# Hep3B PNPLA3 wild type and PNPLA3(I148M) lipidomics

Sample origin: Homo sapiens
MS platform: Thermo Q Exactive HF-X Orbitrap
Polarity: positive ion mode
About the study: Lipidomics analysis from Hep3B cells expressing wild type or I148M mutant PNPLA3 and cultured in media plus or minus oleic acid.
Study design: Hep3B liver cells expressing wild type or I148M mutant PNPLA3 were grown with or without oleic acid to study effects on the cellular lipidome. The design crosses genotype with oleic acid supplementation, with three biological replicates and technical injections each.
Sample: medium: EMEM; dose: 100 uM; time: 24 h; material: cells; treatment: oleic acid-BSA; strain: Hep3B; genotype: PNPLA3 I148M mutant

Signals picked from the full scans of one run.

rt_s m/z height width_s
711 1533.1546 1.1e6 9
711 1560.1756 1.0e6 6
711 682.5400 9.0e5 8
711 691.5111 8.3e5 7
711 741.6318 7.5e5 8
711 779.1916 5.9e5 8
711 1052.7093 4.1e6 8
711 1492.1309 2.1e6 11
711 520.5088 9.1e5 5
711 768.5896 7.6e5 4
711 1069.7367 6.6e5 6
711 1559.1765 5.7e5 4
712 214.4756 1.8e6 19
712 538.5193 8.8e5 6
713 746.6492 2.4e6 14
713 830.5666 2.1e6 18
713 860.6166 1.8e6 17
713 1563.2087 9.7e5 12
713 856.5826 7.1e5 17
713 746.9449 6.1e5 4
714 570.5472 1.7e6 9
714 1493.1345 1.3e6 12
714 753.7386 1.1e6 14
714 703.6560 6.1e5 5
715 784.5181 2.2e6 16
715 1531.1498 2.1e6 14
715 740.6387 1.5e6 12
715 1489.1055 1.3e6 10
715 710.5600 1.2e6 7
715 729.5901 8.8e5 7
716 818.6052 3.1e6 26
716 1556.1643 1.6e6 10
716 743.6050 1.5e6 16
716 831.5704 1.1e6 25
716 1525.1950 8.0e5 15
717 794.5948 3.2e6 6
717 1551.1215 1.2e6 10
717 1564.2131 8.4e5 5
718 744.5445 7.7e6 10
718 339.2892 7.2e6 8
718 820.6084 6.2e6 9
718 601.5185 3.8e6 10
718 341.3049 3.3e6 8
718 777.5629 1.7e6 10
718 1488.0985 1.3e6 10
718 591.5343 1.2e6 6
718 632.5246 1.1e6 14
718 651.5342 1.0e6 13
718 302.7875 5.7e5 9
718 766.5733 7.4e6 17
718 367.3205 4.3e6 8
718 1519.1465 2.1e6 11
718 807.6372 1.1e6 11
718 765.5244 9.1e5 10
718 1490.1094 8.8e5 9
718 674.5105 6.2e5 18
719 832.5827 6.0e6 35
719 803.5792 2.2e6 10
719 1508.0692 1.6e6 5
719 1512.0968 1.5e6 10
719 563.5034 1.4e6 10
720 625.5188 5.7e6 9
720 788.5173 2.7e6 6
720 1539.1153 1.9e6 11
720 1532.0648 1.6e6 6
720 1550.1185 1.4e6 12
720 1655.1098 1.1e6 3
720 1524.0966 8.2e5 17
720 732.5138 6.0e5 4
721 889.5796 7.3e6 7
721 818.5684 3.1e6 10
721 1534.0816 2.8e6 9
721 911.5626 1.4e6 7
721 1576.1316 1.2e6 10
721 1522.1621 9.4e5 21
721 1526.2014 8.5e5 10
721 814.6119 6.7e5 20
721 837.5470 6.4e5 28
721 302.7931 6.0e5 20
722 930.6061 1.6e6 5
722 1545.1630 8.0e5 9
722 1511.0842 6.9e5 13
722 659.5131 5.9e5 31
722 1548.1023 5.2e5 7
723 823.6037 3.0e6 19
723 600.4678 1.4e6 56
723 1558.0814 1.1e6 9
723 810.5310 1.0e6 16
723 653.5496 9.5e5 10
723 848.5540 9.2e5 14
723 810.5103 9.0e5 13
723 1562.1096 7.2e5 8
723 810.5496 5.6e5 7
723 1582.1775 5.2e5 9
724 627.5343 6.1e6 9
724 790.5352 4.1e6 7
724 1540.1280 1.9e6 11
724 693.5620 1.9e6 19
724 1514.1118 1.9e6 12
724 1553.1324 1.2e6 14
724 1560.1001 9.6e5 8
724 814.5345 8.8e5 3
724 1565.1303 5.9e5 17
725 833.5861 3.4e6 35
725 1498.0843 1.0e6 10
725 778.9003 6.4e5 13
726 589.5189 2.5e6 9
726 752.5203 1.1e6 6
726 824.6070 1.0e6 18
726 816.6221 6.8e5 9
726 1544.1585 6.1e5 9
727 716.5581 7.3e6 19
727 692.5586 4.2e6 21
727 713.6553 3.1e6 9
727 1306.0642 1.1e6 9
727 1522.0821 1.0e6 8
727 512.4156 1.0e6 32
727 686.2019 7.0e5 23
727 695.6443 6.4e5 9
728 792.5899 7.3e6 21
728 526.4313 1.7e6 43
728 582.5094 1.2e6 14
728 556.4414 1.1e6 21
728 684.6115 8.8e5 24
728 703.6551 5.4e5 25
729 1124.9763 2.0e6 10
729 1332.0791 1.3e6 8
729 282.2790 1.2e6 8
729 1313.1068 8.0e5 10
729 1564.1258 6.8e5 11
730 264.2684 5.7e6 7
730 502.4980 4.8e6 8
730 613.5187 4.1e6 7
730 576.4750 3.8e6 9
730 717.5614 3.2e6 17
730 1076.0318 2.3e6 6
730 1635.5257 8.8e5 5
730 639.5344 6.1e5 10
730 490.4982 5.8e5 7
730 802.5344 5.6e5 10
731 822.6004 5.3e6 20
731 582.5566 4.5e6 7
731 776.5150 2.3e6 5
731 684.2029 1.2e6 24
731 1113.9880 7.7e5 4
731 1509.0714 6.5e5 4
731 890.6558 1.3e6 9
731 628.4992 9.9e5 40
731 848.6169 9.8e5 8
731 1344.0809 6.1e5 9
731 790.5891 5.6e5 5
731 810.5485 5.2e5 11
732 681.6502 5.2e6 29
732 658.5097 1.4e6 52
732 772.5196 1.2e6 12
732 1078.7249 7.8e5 7
732 1126.9842 7.3e5 9
732 565.5186 6.4e5 8
733 274.2739 1.9e6 22
733 702.6512 1.3e6 27
733 584.4730 1.1e6 30
733 840.5728 1.1e6 13
733 693.6861 8.4e5 9
733 571.4608 7.8e5 29
733 708.6092 7.3e5 19
733 526.5189 6.9e5 4
733 767.6246 5.8e5 20
733 864.5739 5.2e5 8
734 658.5405 2.0e6 8
734 918.6066 1.9e6 7
734 776.5476 1.8e6 11
734 687.6313 1.4e6 25
734 672.5249 8.1e5 45
734 615.4872 7.4e5 33
734 311.2577 6.7e5 14
735 838.5591 2.3e6 12
735 587.4643 2.1e6 13
735 836.5441 2.0e6 12
735 641.5500 1.5e6 6
735 663.4951 1.3e6 7
735 901.5787 7.3e5 6
736 482.4047 1.2e6 27
736 719.6086 8.5e5 11
736 603.4383 8.1e5 13
736 679.4694 7.6e5 6
736 468.3893 6.4e5 31
736 804.5513 5.3e5 17
737 667.6132 1.9e6 34
737 657.5927 1.1e6 24
737 718.6461 9.7e5 35
738 886.6323 9.5e5 14
739 686.6273 4.6e6 34
739 665.6551 2.3e6 21
739 745.6561 2.2e6 14
739 227.0701 1.0e6 54
739 561.4485 8.1e5 7
739 730.6828 6.9e5 5
739 757.6926 5.4e5 5
739 682.6536 2.5e6 42
739 591.5344 1.9e6 12
739 729.6610 1.6e6 15
739 742.5741 1.4e6 17
739 613.4797 1.0e6 6
739 668.6171 1.0e6 31
739 833.6524 7.9e5 11
739 572.5246 5.4e5 4
740 723.6019 2.4e6 20
740 844.5844 2.0e6 7
740 683.6084 1.8e6 27
740 665.5982 1.5e6 27
740 707.6051 1.2e6 24
740 629.4540 5.4e5 5
741 614.4835 1.8e6 39
741 577.5186 1.4e6 13
741 540.4468 1.2e6 33
742 570.4574 1.8e6 30
742 790.5740 7.9e5 8
742 688.5205 7.8e5 39
742 313.3210 6.7e5 31
742 658.5951 6.2e5 20
742 752.5207 5.4e5 7
743 699.6038 1.2e6 22
743 821.5842 9.0e5 9
743 496.4204 8.9e5 33
743 707.4903 7.1e5 13
743 743.5774 6.9e5 9
743 691.5116 6.8e5 5
743 704.5553 6.2e5 7
744 686.5570 9.3e5 5
744 608.5247 7.5e5 10
744 637.4801 5.4e5 5
745 586.5167 2.0e6 7
745 882.5980 1.4e6 5
745 632.5247 8.6e5 5
746 858.5971 3.6e6 5
746 856.5813 2.9e6 4
746 744.5892 2.7e6 8
746 702.5361 1.2e6 54
746 820.6202 1.2e6 5
746 737.4242 8.0e5 4
747 564.5346 3.4e6 7
747 757.6203 3.3e6 5
747 780.5905 1.3e6 5
747 824.5408 1.1e6 5
748 546.5242 3.5e6 7
748 772.5254 3.3e6 6
748 655.5655 2.7e6 4
748 932.6216 2.4e6 6
748 1594.1742 2.0e6 4
748 745.5585 1.8e6 3
748 798.5397 1.7e6 10
748 1490.1155 1.5e6 5
749 740.4223 4.4e6 6
749 728.7843 4.3e6 6
749 1570.1751 3.2e6 5
749 1517.1358 2.4e6 6
749 741.4388 2.0e6 5
749 729.7762 1.9e6 7
749 1544.1578 1.9e6 15
749 1465.1677 1.8e6 4
749 1502.1189 1.6e6 4
749 601.5179 8.5e5 4
749 795.5700 5.4e6 21
749 1506.1422 1.8e6 4
749 1480.1291 9.2e5 3
750 718.5384 1.5e6 9
750 658.5395 1.1e6 5
752 906.6052 4.7e6 6
752 629.5495 4.5e6 5
752 771.5741 3.2e6 13
752 1528.1302 2.4e6 10
753 760.9567 4.5e6 7
753 1532.1518 4.0e6 10
753 762.6714 3.0e6 6
753 1151.3654 2.7e6 7
753 1532.6559 2.6e6 9
753 1531.1499 2.4e6 6
753 1650.1584 2.3e6 5
753 761.1899 2.1e6 10
753 1888.4463 2.1e6 5
754 755.4769 6.9e6 10
754 767.7721 6.9e6 5
754 1900.4545 2.9e6 7
754 1542.1425 2.0e6 9
754 768.7850 1.9e6 9
755 214.4767 3.9e6 10
755 1529.1339 2.5e6 11
755 1555.1433 3.7e6 9
755 1151.8640 3.0e6 11
755 765.6002 1.7e6 9
756 760.4561 6.6e6 12
756 760.7353 5.5e6 8
756 214.4731 4.9e6 13
756 772.0752 1.9e6 11
756 780.0591 1.0e6 8
757 651.5352 4.0e6 6
757 761.2089 2.3e6 13
758 1544.6592 2.0e6 9
759 1578.1461 7.0e6 10
760 794.1073 3.7e6 13
760 1558.6660 2.1e6 10
760 785.0839 2.1e6 13
761 692.5228 4.8e6 7
761 1557.6668 2.5e6 7
761 1177.8822 2.0e6 7
761 1939.9690 1.8e6 7
761 796.5738 1.8e6 3
762 793.0903 7.6e6 12
762 781.1795 4.7e6 13
762 786.7341 4.6e6 10
762 786.7837 2.8e6 14
762 1571.1769 2.7e6 16
762 1568.1592 1.4e6 7
763 910.6451 3.2e6 6
763 214.4704 2.9e6 6
763 787.1940 1.8e6 11
763 702.6209 1.8e6 5
764 908.6222 2.0e6 5
764 631.5662 2.0e6 4
764 797.5889 1.8e6 8
765 824.5561 1.9e6 13
766 786.9933 3.3e6 8
766 1576.2076 3.3e6 10
766 1583.6786 1.9e6 5
767 882.6072 6.9e6 7
767 1651.1751 2.0e6 4
767 840.5739 1.7e6 7
767 757.5581 1.5e6 14
767 1436.0691 5.4e6 6
767 865.5787 3.1e6 6
767 936.6629 1.8e6 7
768 214.4753 4.0e6 5
768 606.5528 3.2e6 6
768 1596.1924 2.9e6 13
769 740.5204 4.3e6 6
770 1507.1412 4.8e6 12
770 756.5528 2.5e6 11
771 1597.1969 2.7e6 16
771 1553.1352 1.1e6 6
773 773.5872 1.3e6 8
774 214.4719 3.1e6 10
774 1881.8998 2.2e6 5
774 1881.3957 2.3e6 4
774 1861.3806 1.5e6 5
774 832.5815 1.1e6 9
775 1510.0841 2.3e6 7
775 744.9386 1.2e6 6
775 1490.2142 1.1e6 4
775 782.5061 1.1e6 6
775 339.2888 7.3e5 4
776 738.6494 5.1e6 7
776 750.5242 4.9e6 6
776 214.4761 2.4e6 9
776 739.6426 2.2e6 7
776 751.5428 1.9e6 8
776 1541.1239 1.5e6 10
777 786.1917 1.3e6 24
777 811.6493 1.2e6 6
778 1581.1665 2.8e6 16
778 764.5425 1.4e6 8
779 1005.8572 2.2e6 8
780 1562.1159 6.0e6 11
780 762.3680 4.9e6 8
780 774.8140 4.6e6 8
780 775.8323 2.3e6 7
780 1000.8999 2.2e6 16
780 763.3561 2.2e6 8
780 1908.8748 1.7e6 3
780 800.6148 1.4e6 8
780 1535.0871 1.2e6 4
780 732.6126 1.0e6 11
780 790.5295 4.7e6 11
780 1578.1467 3.0e6 8
780 768.4248 1.9e6 5
780 1930.4058 1.3e6 4
780 1904.8962 1.2e6 5
780 1916.8917 9.4e5 8
781 1920.3762 3.4e6 4
781 1920.8809 3.1e6 5
781 579.5347 2.4e6 7
781 1537.2224 9.6e5 4
782 1558.0903 3.3e6 8
782 986.8866 1.8e6 13
782 1503.1202 1.4e6 11
783 820.5834 6.8e6 8
783 963.9054 4.7e6 11
783 806.5059 1.7e6 9
783 1545.1127 1.3e6 8
783 852.5076 1.2e6 11
784 631.5655 1.7e6 11
784 1604.1624 1.2e6 11
785 1486.0836 3.3e6 9
785 1565.1268 1.7e6 11
785 552.5345 1.4e6 4
785 1542.1320 1.1e6 11
786 821.5870 4.5e6 8
786 577.5189 3.4e6 9
786 1582.1699 1.9e6 8
786 719.5770 7.7e5 4
787 653.5497 3.3e6 15
